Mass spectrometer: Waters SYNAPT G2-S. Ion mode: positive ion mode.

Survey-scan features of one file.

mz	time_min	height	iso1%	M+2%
291.218	22.60	4.0e2	-	-
805.528	22.60	2.5e2	-	-
628.486	22.60	2.9e2	-	-
811.115	22.60	2.3e2	-	-
835.151	22.60	2.1e2	-	-
843.272	22.61	3.9e2	-	-
614.475	22.61	3.7e2	-	-
867.100	22.61	2.7e2	-	-
157.131	22.61	2.2e2	-	-
868.118	22.61	2.1e2	-	-
286.331	22.61	2.0e2	-	-
898.072	22.61	4.1e2	-	-
897.066	22.61	2.7e2	-	-
308.703	22.61	2.6e2	-	-
343.217	22.61	2.4e2	-	-
479.271	22.62	3.9e2	-	-
826.139	22.62	3.0e2	-	-
867.600	22.62	2.5e2	-	-
171.146	22.62	2.2e2	-	-
239.145	22.62	2.1e2	-	-
515.332	22.63	4.3e2	-	-
325.208	22.63	3.0e2	-	-
428.028	22.63	2.2e2	-	-
868.104	22.64	3.6e2	-	-
732.532	22.64	3.0e2	-	-
336.302	22.64	2.8e2	-	-
879.090	22.64	2.6e2	-	-
331.161	22.64	2.2e2	-	-
761.499	22.64	2.5e2	-	-
365.222	22.64	2.2e2	-	-
878.084	22.65	3.9e2	-	-
513.300	22.65	2.3e2	-	-
331.708	22.65	2.2e2	-	-
672.513	22.68	2.6e2	-	-
291.220	22.68	2.2e2	-	-
658.496	22.68	2.7e2	-	-
558.307	22.68	2.3e2	-	-
888.084	22.68	2.1e2	-	-
876.596	22.68	2.1e2	-	-
974.058	22.69	2.9e2	-	-
